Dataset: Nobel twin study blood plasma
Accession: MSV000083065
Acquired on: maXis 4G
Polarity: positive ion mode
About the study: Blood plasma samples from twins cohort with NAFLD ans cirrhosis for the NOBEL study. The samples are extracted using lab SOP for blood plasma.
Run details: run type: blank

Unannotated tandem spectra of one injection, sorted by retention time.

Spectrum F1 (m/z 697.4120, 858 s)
117.075 184; 136.920 162; 155.033 184; 171.011 166; 183.066 189; 190.905 269; 191.900 265; 194.997 198; 206.883 220; 208.911 373; 226.962 171; 230.024 162; 243.082 323; 271.121 162; 271.159 256; 287.145 162; 311.280 224; 315.133 242; 327.185 180; 376.829 162; 393.344 198; 400.769 175; 414.177 180; 421.338 211; 463.214 180; 530.130 189; 530.259 162; 539.285 175; 559.037 162; 568.006 166; 574.118 166; 645.634 166; 665.636 166; 693.700 166; 694.455 274; 697.416 10000

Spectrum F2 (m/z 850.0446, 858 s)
121.103 412; 141.050 482; 155.981 422; 184.080 543; 201.045 372; 222.093 482; 225.106 392; 225.188 462; 227.925 623; 228.917 412; 231.155 382; 236.129 382; 238.970 392; 245.936 583; 246.923 794; 251.160 372; 256.970 362; 281.120 382; 298.146 362; 299.928 412; 329.969 462; 355.072 633; 359.024 352; 385.243 422; 427.207 352; 442.175 362; 443.166 392; 446.131 452; 447.111 382; 514.003 372; 543.959 603; 565.225 392; 727.555 432; 807.999 10000; 809.003 1970; 850.044 1909

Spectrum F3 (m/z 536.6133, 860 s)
139.075 222; 149.127 222; 160.979 202; 163.056 222; 180.977 202; 190.907 357; 200.849 236; 203.042 371; 223.068 270; 224.064 256; 225.069 364; 252.007 270; 252.797 209; 264.266 216; 281.306 701; 282.279 7451; 283.284 1038; 284.333 283; 286.126 222; 295.820 222; 298.104 222; 299.310 991; 300.062 216; 319.797 216; 329.156 270; 333.017 216; 340.147 209; 462.376 303; 464.239 236; 490.803 310; 507.815 216; 515.081 229; 533.358 229; 534.535 222; 534.604 546; 536.614 10000

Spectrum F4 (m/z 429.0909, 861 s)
80.948 2610; 83.088 1970; 90.976 3152; 97.067 1724; 120.054 1379; 132.990 2069; 143.029 1823; 153.015 1871; 153.055 1576; 154.967 1478; 164.083 2168; 165.065 1724; 173.096 1527; 195.107 1281; 197.075 1576; 218.919 1774; 234.125 1724; 238.028 2020; 249.102 1428; 253.043 1871; 256.023 1774; 267.966 1774; 299.118 1576; 300.851 1626; 302.016 1576; 322.791 3103; 336.326 1576; 359.138 1428; 360.090 1379; 361.022 3694; 369.211 1527; 426.087 2266; 427.188 1823; 427.234 2168; 427.305 10000; 429.092 2561

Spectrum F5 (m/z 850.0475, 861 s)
137.990 456; 150.103 695; 162.960 420; 169.119 587; 176.994 684; 184.068 1163; 185.078 420; 227.933 515; 228.919 803; 229.921 444; 243.945 684; 247.070 551; 248.932 432; 256.104 528; 325.165 504; 355.073 444; 359.082 587; 383.953 528; 459.220 528; 485.185 612; 513.666 540; 521.962 456; 543.948 456; 546.107 707; 548.143 444; 630.631 456; 675.985 1043; 681.282 444; 681.334 468; 685.427 432; 766.940 468; 783.578 576; 807.893 432; 808.000 10000; 809.004 1810; 850.058 1318

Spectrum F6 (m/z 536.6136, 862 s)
111.005 202; 119.891 208; 190.998 243; 208.891 237; 225.046 225; 231.067 254; 260.134 225; 268.057 283; 276.084 191; 281.294 549; 282.193 208; 282.281 4209; 283.075 208; 283.280 214; 284.330 572; 285.042 260; 285.815 306; 294.141 202; 299.300 277; 300.310 387; 305.899 214; 310.304 341; 318.791 243; 327.127 214; 353.191 260; 355.087 197; 363.172 197; 369.154 243; 369.799 214; 390.323 289; 423.197 243; 426.803 237; 464.369 208; 489.810 254; 534.597 352; 536.618 10000

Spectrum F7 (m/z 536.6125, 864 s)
113.061 196; 115.955 297; 123.078 224; 190.903 313; 190.996 493; 191.069 196; 191.903 196; 192.069 213; 195.101 235; 216.013 252; 223.068 688; 225.041 425; 253.046 213; 256.267 252; 267.125 224; 281.297 762; 282.280 3450; 283.285 610; 284.333 577; 285.333 218; 289.216 224; 299.261 341; 299.306 375; 319.193 202; 371.162 229; 388.894 252; 411.823 246; 426.801 285; 449.241 302; 466.129 325; 471.798 224; 479.524 202; 481.267 319; 533.357 325; 534.608 398; 536.612 10000

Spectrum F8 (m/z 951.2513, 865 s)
190.021 836; 197.076 1246; 209.010 908; 223.063 2402; 224.063 854; 225.039 1121; 239.095 890; 267.000 3950; 281.049 3328; 283.036 1174; 285.017 1691; 286.012 2260; 287.010 1761; 297.079 1032; 299.062 8169; 300.060 1566; 301.049 943; 324.983 961; 341.018 1388; 355.071 5532; 356.076 1299; 357.075 1637; 358.061 1014; 359.031 2349; 360.027 1370; 371.102 10000; 372.105 5781; 373.100 2847; 374.104 1708; 429.090 1957; 430.096 1246; 445.120 3435; 446.116 1993; 447.126 2242; 449.115 836; 785.488 978

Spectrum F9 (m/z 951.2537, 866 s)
123.080 1047; 149.045 1068; 167.059 1196; 207.036 1304; 217.008 1175; 223.063 1688; 225.043 2115; 266.998 2544; 281.050 1346; 285.010 4231; 297.079 1367; 299.063 3120; 300.058 1132; 301.061 1154; 310.975 897; 324.984 1538; 341.020 1346; 343.027 919; 355.074 10000; 356.067 1453; 357.068 2286; 359.030 6772; 360.019 2201; 371.102 8164; 372.104 3826; 373.102 1837; 429.088 1154; 430.089 2051; 431.086 1987; 445.116 6772; 446.109 1923; 446.130 1902; 447.119 1068; 519.152 1089; 520.144 940; 785.467 1709

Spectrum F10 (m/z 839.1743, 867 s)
123.116 543; 184.071 634; 207.030 1037; 223.063 988; 225.046 1152; 237.109 444; 266.994 708; 281.054 1515; 284.035 477; 284.173 461; 285.012 692; 287.003 469; 297.078 543; 299.064 1926; 300.069 1086; 341.021 428; 355.070 1836; 356.071 790; 357.073 938; 359.031 667; 361.025 774; 371.097 1407; 372.104 708; 373.100 2000; 374.104 535; 445.105 436; 446.121 864; 652.593 609; 835.218 856; 835.579 502; 835.664 1646; 836.240 634; 836.694 889; 837.482 584; 837.672 798; 839.173 10000

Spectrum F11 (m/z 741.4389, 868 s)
115.075 391; 123.034 424; 137.052 580; 141.093 435; 141.955 424; 167.060 391; 177.089 413; 184.079 424; 228.146 368; 230.113 558; 231.108 446; 243.084 391; 281.059 435; 295.893 391; 297.038 491; 299.064 748; 300.066 636; 312.170 469; 340.836 457; 345.149 402; 351.823 513; 355.071 1317; 369.180 368; 385.033 457; 387.018 648; 429.092 569; 439.237 435; 471.135 480; 643.986 480; 655.923 424; 685.424 2087; 686.442 2087; 701.017 413; 739.458 670; 739.623 625; 741.442 10000

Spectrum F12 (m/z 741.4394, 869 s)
76.076 495; 139.067 509; 149.046 1627; 155.037 594; 163.073 806; 201.156 467; 203.028 467; 223.090 523; 225.041 622; 229.031 467; 234.125 495; 235.123 693; 239.100 637; 263.015 679; 267.022 552; 299.055 721; 300.056 608; 328.234 608; 336.990 580; 355.075 622; 359.031 806; 371.080 509; 401.227 679; 402.145 622; 419.193 537; 433.214 537; 457.213 509; 468.738 481; 503.077 552; 541.743 523; 569.028 665; 685.441 2673; 686.438 1344; 687.436 580; 739.536 750; 741.438 10000
